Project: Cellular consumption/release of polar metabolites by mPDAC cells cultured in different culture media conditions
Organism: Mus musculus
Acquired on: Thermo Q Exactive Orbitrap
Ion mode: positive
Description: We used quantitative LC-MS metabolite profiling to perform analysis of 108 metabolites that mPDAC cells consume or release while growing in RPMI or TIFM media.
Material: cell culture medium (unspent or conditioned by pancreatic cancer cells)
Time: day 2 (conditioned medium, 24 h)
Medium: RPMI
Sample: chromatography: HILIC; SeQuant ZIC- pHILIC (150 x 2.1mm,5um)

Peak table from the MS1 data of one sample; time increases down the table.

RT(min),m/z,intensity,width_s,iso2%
10.45,194.104,3.7e5,11,-
10.45,149.058,3.0e5,9,-
10.45,118.061,2.8e5,14,-
10.45,344.095,2.7e5,11,-
10.45,315.159,2.6e5,15,-
10.45,138.114,2.1e5,12,-
10.45,136.051,2.1e5,14,-
10.45,170.043,1.7e5,12,-
10.45,337.146,1.7e5,12,-
10.45,188.445,1.4e5,14,-
10.45,300.131,1.3e5,7,-
10.45,224.324,1.1e5,8,-
10.45,206.174,1.1e5,15,-
10.45,115.946,1.1e5,6,-
10.45,98.789,1.1e5,14,-
10.45,94.785,9.2e4,15,-
10.45,74.852,9.1e4,13,-
10.45,340.912,9.0e4,13,-
10.45,81.207,8.8e4,9,-
10.45,287.220,8.7e4,25,-
10.45,115.916,8.1e4,13,-
10.45,72.698,7.6e4,8,-
10.45,73.611,5.5e4,13,-
10.47,164.093,6.1e5,36,-
10.47,349.112,3.7e5,12,-
10.47,305.148,2.2e5,8,-
10.47,200.165,1.9e5,19,-
10.47,257.150,1.8e5,78,-
10.47,366.077,1.7e5,11,-
10.47,159.610,1.5e5,18,-
10.47,187.108,1.5e5,33,-
10.47,155.107,1.4e5,22,-
10.47,176.483,1.4e5,11,-
10.47,184.731,1.2e5,18,-
10.47,175.091,1.2e5,20,-
10.47,215.103,1.2e5,51,-
10.47,92.482,1.1e5,17,-
10.47,98.794,1.1e5,7,-
10.47,115.018,1.0e5,8,-
10.47,85.177,9.9e4,17,-
10.47,221.041,9.9e4,12,-
10.47,105.999,9.7e4,17,-
10.47,74.216,8.1e4,14,-
10.47,74.539,6.5e4,12,-
10.49,148.056,4.2e5,9,-
10.49,270.139,2.9e5,15,-
10.49,293.124,2.6e5,13,-
10.49,638.200,2.6e5,7,-
10.49,292.123,2.6e5,13,-
10.49,121.088,2.4e5,15,-
10.49,685.186,2.1e5,14,-
10.49,391.210,1.9e5,13,-
10.49,259.141,1.8e5,19,-
10.49,238.135,1.6e5,20,-
10.49,250.888,1.3e5,25,-
10.49,285.120,1.3e5,12,-
10.49,136.064,1.2e5,13,-
10.49,221.039,1.1e5,8,-
10.49,205.905,9.5e4,11,-
10.49,113.241,9.1e4,7,-
10.49,136.105,8.6e4,25,-
10.49,98.799,8.6e4,7,-
10.49,103.912,6.5e4,17,-
10.51,296.157,6.2e5,15,-
10.51,183.121,6.2e5,13,-
10.51,153.087,4.6e5,17,-
10.51,153.098,2.1e5,9,-
10.51,74.079,2.1e5,7,-
10.51,231.055,1.7e5,14,-
10.51,167.101,1.5e5,17,-
10.51,279.160,1.2e5,9,-
10.51,78.099,6.5e4,12,-
10.53,242.136,3.3e5,15,-
10.53,159.077,2.7e5,15,-
10.53,356.074,1.6e5,13,-
10.53,228.109,1.3e5,5,-
10.53,185.129,1.3e5,48,-
10.53,255.187,1.3e5,12,-
10.53,248.135,1.3e5,11,-
10.53,260.075,1.1e5,20,-
10.53,130.465,1.1e5,12,-
10.53,102.128,7.7e4,41,-
10.55,221.086,8.8e4,15,-
10.55,196.081,5.6e4,11,-
10.57,162.613,3.6e5,18,-
10.57,167.093,2.2e5,9,-
10.57,257.163,1.4e5,17,-
10.57,136.097,1.2e5,7,-
10.57,168.123,1.0e5,14,-
10.57,116.034,8.5e4,5,-
10.57,189.124,7.0e4,33,-
10.57,111.056,6.1e4,13,-
10.59,120.048,5.0e5,5,-
10.59,290.137,3.3e5,14,-
10.59,138.052,2.0e5,12,-
10.59,202.071,2.0e5,13,-
10.59,336.327,1.1e5,24,-
10.61,296.212,4.4e5,14,-
10.61,161.075,2.2e5,11,-
10.61,139.056,1.4e5,13,-
